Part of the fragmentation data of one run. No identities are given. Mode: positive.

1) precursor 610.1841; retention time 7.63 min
above 30% of base peak: [610.180 355.069]
10-30%: [575.498 415.030 339.288 281.053]
below 10%: [498.272 497.271 495.262 489.049 439.199 383.139 313.278 311.291 285.010 283.264 266.999 221.085]

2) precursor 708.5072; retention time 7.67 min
above 30% of base peak: [708.511 663.455]
10-30%: [607.389 551.331 495.265]
below 10%: [439.201]

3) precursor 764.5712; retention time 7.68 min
above 30% of base peak: [579.534 184.072]
10-30%: [185.076 102.128]
below 10%: [663.449 186.076]

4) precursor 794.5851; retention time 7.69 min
above 30% of base peak: [794.585 132.138]
below 10%: [759.368 717.279 699.273 609.568 579.529]

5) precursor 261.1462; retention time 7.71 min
above 30% of base peak: [98.975]
10-30%: [242.978 201.061 201.019 200.925 160.034 159.033 158.996 140.001 99.977]
below 10%: [219.070 201.100 178.043 177.009 160.048 141.003 140.974]

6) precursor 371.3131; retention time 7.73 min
above 30% of base peak: [371.315 355.069 266.995 129.055]
10-30%: [355.213 285.011 281.050 268.974 268.258 267.011 259.188 250.964 241.175 147.063 111.043 101.059 73.047]
below 10%: [356.215]

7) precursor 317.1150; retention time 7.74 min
above 30% of base peak: [317.116 256.964]
10-30%: [274.979]
below 10%: [300.272]

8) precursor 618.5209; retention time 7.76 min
above 30% of base peak: [618.517]
below 10%: [540.920]

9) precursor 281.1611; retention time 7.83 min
above 30% of base peak: [151.027 150.026 149.022]
10-30%: [207.090]
below 10%: [281.164 121.027]

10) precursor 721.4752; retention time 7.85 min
above 30% of base peak: [721.475]
10-30%: [580.536]
below 10%: [579.533 451.219 59.063]

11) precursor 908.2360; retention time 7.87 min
above 30% of base peak: [908.239]
10-30%: [445.121 429.087 371.100 355.069]
below 10%: [792.560 607.561 521.118 519.137 503.107 359.026 341.016 299.060 297.080 281.051 266.999 223.064]

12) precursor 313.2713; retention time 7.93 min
above 30% of base peak: [313.273 149.022 91.055]
10-30%: [205.085]
below 10%: [210.927]

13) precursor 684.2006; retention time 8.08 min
above 30% of base peak: [684.202]
10-30%: [429.088 355.069 341.017]
below 10%: [400.984 359.027 295.102 281.049 266.998 221.083 207.031 147.064]

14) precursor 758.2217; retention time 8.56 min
above 30% of base peak: [758.222]
10-30%: [503.107 429.088 281.050]
below 10%: [755.781 741.195 415.036 359.028 355.069 341.017 326.966 299.061 295.102 266.998 221.083 207.031 149.044 147.065]

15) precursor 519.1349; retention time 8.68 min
above 30% of base peak: [519.139 503.106 415.036 281.050]
10-30%: [341.017 326.966 299.060 147.065]
below 10%: [344.974 221.081 149.044]

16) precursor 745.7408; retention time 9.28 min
above 30% of base peak: [745.747 685.627 88.113]
10-30%: [680.625 679.622]
below 10%: [686.619 680.602 667.474 641.640 222.047 88.077]

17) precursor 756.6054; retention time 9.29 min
above 30% of base peak: [756.609 696.587]
10-30%: [337.241]
below 10%: [397.293 355.252]

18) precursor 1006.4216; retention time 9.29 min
above 30% of base peak: [1006.435 678.112 677.612]
10-30%: [1006.408 946.595 946.574 946.385 921.548 886.600 696.595 680.639 680.620 355.253 347.988 337.248]
below 10%: [946.741 946.513 678.144]

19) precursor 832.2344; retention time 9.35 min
above 30% of base peak: [832.242]
10-30%: [355.070]
below 10%: [796.405 577.129 503.108 429.089 415.035 341.018 299.062 281.051 267.001 221.084]

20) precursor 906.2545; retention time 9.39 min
above 30% of base peak: [906.262]
10-30%: [429.089 355.070]
below 10%: [889.232 680.623 503.108 415.036 359.029 341.017 299.061 295.102 281.050 266.999 221.084 207.031]

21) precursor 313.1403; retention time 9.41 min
above 30% of base peak: [149.023 91.055]
10-30%: [313.143 205.085]
below 10%: [239.066 210.929]

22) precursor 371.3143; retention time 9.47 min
above 30% of base peak: [355.068 267.000 129.055]
10-30%: [371.316 285.010 281.049 250.968 73.048]
below 10%: [356.070 355.223 311.158 278.967 268.980 265.020 251.095 248.997 241.176 147.066]

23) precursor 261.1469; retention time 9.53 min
above 30% of base peak: [98.976]
10-30%: [242.971 201.060 160.035 160.000 159.032 158.995 141.004 140.001 99.979]
below 10%: [201.025 200.928 178.047 177.043 159.046 141.039 140.982 116.987]

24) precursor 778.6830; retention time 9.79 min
above 30% of base peak: [778.688 743.622]
10-30%: [535.472 521.456 507.441]
below 10%: [761.633 760.650 731.586 725.613 547.471 533.455 519.442 505.425 493.425 491.340 473.330 237.042 221.047]

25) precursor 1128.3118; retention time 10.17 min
above 30% of base peak: [1128.316]
10-30%: [429.088 355.069]
below 10%: [1111.288 651.143 577.128 503.106 415.038 369.120 341.017 299.061 295.102 281.050 221.083]

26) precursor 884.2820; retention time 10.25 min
above 30% of base peak: [884.288]
10-30%: [612.891 611.874 580.826 579.819]
below 10%: [824.729 824.456 824.277 802.681 799.161 783.624 765.523 613.880 582.835 581.849 581.826 575.503]

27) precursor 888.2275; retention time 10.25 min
above 30% of base peak: [888.231]
below 10%: [846.682 828.440 743.452 615.910 614.897 583.841 582.841 582.831 581.835 580.815]

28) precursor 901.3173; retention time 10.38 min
above 30% of base peak: [901.308 613.892]
10-30%: [612.886 602.523 596.854]
below 10%: [614.889 603.537 601.521 597.855 595.851]

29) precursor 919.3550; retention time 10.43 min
above 30% of base peak: [919.351 614.895 613.891]
10-30%: [615.900]
below 10%: [612.887]

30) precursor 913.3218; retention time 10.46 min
above 30% of base peak: [913.321 609.865]
10-30%: [612.883 611.877 610.871 608.859]
below 10%: [613.890 607.852]

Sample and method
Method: QTOF positive mode
Run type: standard
Material: lipid standards
Study: Metabolomics Workbench ST000685 - GNPS - Lipidomics analysis for human liver cell lines
Keywords: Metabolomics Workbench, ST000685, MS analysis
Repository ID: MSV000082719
